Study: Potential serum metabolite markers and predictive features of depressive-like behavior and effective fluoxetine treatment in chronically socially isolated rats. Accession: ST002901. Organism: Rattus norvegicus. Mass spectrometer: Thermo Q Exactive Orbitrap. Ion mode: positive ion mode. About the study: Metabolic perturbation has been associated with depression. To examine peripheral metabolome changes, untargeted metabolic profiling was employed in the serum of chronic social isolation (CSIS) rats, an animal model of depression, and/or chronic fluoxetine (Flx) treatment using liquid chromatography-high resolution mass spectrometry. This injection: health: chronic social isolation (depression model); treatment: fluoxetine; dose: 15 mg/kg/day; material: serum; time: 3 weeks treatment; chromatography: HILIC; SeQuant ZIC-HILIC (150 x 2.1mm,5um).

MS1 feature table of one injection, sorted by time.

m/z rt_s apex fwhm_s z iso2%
105.1101 363 1.6e5 33 - -
146.1172 363 1.3e5 17 - -
100.1118 363 8.1e4 23 - -
208.0598 363 6.9e4 83 - -
171.0761 363 6.2e4 17 - -
351.1362 363 4.0e4 30 - -
107.0602 363 3.6e4 89 - -
131.1622 363 3.5e4 99 - -
80.0368 363 2.7e4 60 - -
105.0445 363 2.4e4 50 - -
276.1434 366 8.2e5 20 1 -
241.0789 366 6.1e5 20 1 -
174.1121 366 5.3e5 20 1 -
108.0680 366 4.1e5 192 - -
358.2939 366 3.7e5 13 - -
184.0600 366 2.5e5 17 - -
308.2211 366 2.2e5 13 - -
258.1328 366 2.2e5 20 - -
284.1330 366 1.7e5 17 - -
230.1382 366 1.4e5 20 - -
356.2786 366 1.2e5 17 - -
244.1901 366 1.2e5 20 - -
289.0886 366 1.2e5 17 - -
238.0742 366 1.2e5 26 - -
315.0933 366 1.1e5 17 - -
228.1587 366 8.3e4 17 - -
202.0707 366 7.3e4 17 - -
73.5372 366 7.2e4 20 - -
124.0755 366 7.2e4 23 - -
300.1677 366 6.1e4 30 - -
129.1383 366 5.5e4 26 - -
156.0652 366 4.6e4 17 - -
141.0656 366 4.4e4 33 - -
198.1121 366 4.0e4 43 - -
356.3513 366 4.0e4 56 - -
290.2681 366 3.8e4 27 - -
97.0395 366 3.2e4 23 - -
222.1485 366 3.1e4 63 - -
71.0603 366 3.1e4 136 - -
212.1276 366 3.0e4 20 - -
181.1293 366 2.8e4 17 - -
86.0233 366 2.7e4 27 - -
199.1801 366 2.7e4 136 - -
384.0495 366 2.4e4 27 - -
301.1710 370 1.5e6 20 1 -
113.1071 370 1.0e6 20 1 -
316.1357 370 3.9e5 20 1 -
128.1067 370 3.7e5 23 - -
294.1713 370 1.1e5 20 - -
466.1738 370 7.8e4 13 - -
248.1484 370 6.8e4 23 - -
202.1432 370 6.4e4 20 - -
416.2114 370 6.3e4 17 - -
325.0522 370 4.7e4 17 - -
309.1258 370 4.6e4 43 - -
260.2216 370 4.3e4 33 - -
283.1606 370 4.1e4 20 - -
180.1379 370 3.8e4 17 - -
323.1526 370 2.4e4 30 - -
132.1016 373 1.5e6 23 - -
342.2629 373 9.1e5 17 1 -
84.0806 373 4.1e5 60 - -
150.0911 373 2.2e5 30 - -
290.1226 373 2.0e5 20 - -
303.0702 373 1.5e5 26 - -
365.1908 373 9.9e4 13 - -
127.0387 373 8.7e4 26 - -
168.1015 373 6.8e4 16 - -
335.2317 373 6.3e4 13 - -
742.5350 373 5.4e4 46 - -
61.0282 373 3.7e4 30 - -
221.1280 373 3.3e4 16 - -
176.1278 376 1.1e6 13 1 -
221.0359 376 4.1e5 13 - -
193.0411 376 2.9e5 13 - -
156.1381 376 2.4e5 16 - -
223.0329 376 1.4e5 13 - -
195.0381 376 7.7e4 30 - -
330.2628 376 6.1e4 13 - -
242.2109 376 3.5e4 23 - -
144.9795 376 2.6e4 23 - -
143.1177 376 2.6e4 46 - -
368.1545 380 2.4e5 13 - -
174.1485 380 2.1e5 13 - -
373.1094 380 1.8e5 13 - -
280.0843 380 1.2e5 13 - -
269.0947 380 9.1e4 16 - -
340.2473 380 8.2e4 16 - -
328.2473 380 6.2e4 16 - -
82.0416 380 5.4e4 239 - -
96.0441 380 4.8e4 16 - -
116.1068 383 5.9e5 13 1 -
348.1214 383 2.1e5 13 - -
124.0867 383 1.6e5 16 - -
250.1432 383 1.1e5 13 - -
201.9905 383 7.0e4 63 - -
740.5197 383 6.0e4 16 - -
254.1044 383 5.3e4 17 - -
690.5041 383 5.3e4 20 - -
228.0866 383 4.8e4 13 - -
